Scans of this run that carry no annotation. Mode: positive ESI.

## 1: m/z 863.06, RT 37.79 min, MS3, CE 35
674.691: 100
839.464: 97
675.339: 95
801.335: 93
762.394: 86
812.957: 78
775.717: 65
789.935: 57
804.030: 41
846.170: 41
738.293: 38
672.465: 35
803.233: 34
816.638: 30
791.820: 25
756.864: 23
857.816: 23
809.135: 20
827.400: 19
658.794: 18
695.800: 16
732.577: 14
719.546: 14
853.700: 11
728.698: 11
847.868: 10
833.259: 10
807.420: 9

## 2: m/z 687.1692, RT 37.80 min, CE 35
657.479: 100
665.267: 98
662.329: 87
669.595: 82
667.478: 68

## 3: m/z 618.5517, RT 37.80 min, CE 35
595.383: 100
608.073: 85
593.497: 82
601.727: 81
591.497: 65
607.279: 47
605.979: 46

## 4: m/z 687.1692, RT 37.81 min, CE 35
673.222: 100
669.772: 90
677.874: 86
665.179: 82
675.986: 74
667.577: 63
523.300: 58
663.892: 55
522.125: 37

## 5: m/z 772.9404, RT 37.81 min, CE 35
699.120: 100
746.758: 93
750.800: 85
701.554: 85
764.496: 77
747.524: 76
732.639: 73
752.479: 72
745.647: 67
762.366: 65
760.953: 63

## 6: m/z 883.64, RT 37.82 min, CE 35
864.688: 100
865.497: 46
860.553: 45
862.916: 39
848.395: 36
835.438: 35
871.282: 28
859.312: 27
840.411: 24
857.910: 22
868.377: 22
850.828: 22
851.548: 21
711.638: 20
843.413: 20
781.324: 20
867.574: 20
809.733: 19
850.020: 18
873.321: 18
830.960: 17
862.255: 17
854.638: 16
841.764: 16
872.479: 16
866.616: 14
846.038: 14
765.381: 14

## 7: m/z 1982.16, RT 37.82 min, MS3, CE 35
1960.369: 100
1976.672: 97
1956.982: 58
1975.678: 49
1973.667: 34
1843.603: 31
1927.510: 28
1935.791: 23
1890.683: 21
1961.503: 19
1913.973: 19
1945.570: 19
1926.063: 15
1949.620: 13
1970.241: 13
1744.768: 13
1906.058: 12
1892.378: 12
1979.856: 11
1955.800: 9
1946.237: 9
1964.074: 9
1848.335: 9
1952.470: 9
1968.778: 9
1858.231: 8
1936.560: 8
1938.010: 8

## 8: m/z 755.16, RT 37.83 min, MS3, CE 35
698.516: 100
728.702: 71
732.453: 35
739.257: 35
683.964: 26
655.911: 24
696.828: 17
695.998: 17
274.092: 15
694.463: 11
242.034: 10
307.384: 9
724.692: 9
462.520: 5

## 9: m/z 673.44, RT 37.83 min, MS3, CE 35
571.887: 100
642.782: 99
655.780: 91
572.972: 33
474.794: 29
517.055: 27
665.137: 20
562.494: 15
502.427: 14
226.973: 12
342.894: 11
455.665: 9
535.522: 7

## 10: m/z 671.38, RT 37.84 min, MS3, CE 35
641.759: 100
271.299: 21
332.905: 13
565.752: 12
284.136: 10
253.210: 7
600.367: 6

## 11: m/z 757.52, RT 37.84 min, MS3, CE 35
742.732: 100
668.721: 71
667.262: 39
617.593: 38
701.651: 34
747.501: 23
744.704: 19
729.193: 17
285.347: 16
637.610: 14
696.983: 13
532.394: 10
364.524: 10
630.681: 9
474.600: 6
745.580: 5

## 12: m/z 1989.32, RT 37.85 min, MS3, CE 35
1958.140: 100
1971.337: 91
1973.876: 40
1905.070: 33
1862.268: 32
1874.977: 30
1944.269: 25
1970.371: 25
1947.025: 24
1986.832: 24
1873.219: 22
1953.634: 20
1924.948: 18
1977.761: 16
1967.562: 16
1937.285: 16
1982.100: 14
1685.031: 13
1887.548: 13
1954.373: 13
1878.485: 12
1852.652: 11
1871.230: 11
1938.976: 10
1983.400: 10
1948.336: 10
1959.556: 10
1928.522: 9

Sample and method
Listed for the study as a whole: food metagenome, blank sample
MS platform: LTQ-FT (Thermo Fisher Scientific)
Run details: food: Cheese (Parmesan); organism: food metagenome
Title: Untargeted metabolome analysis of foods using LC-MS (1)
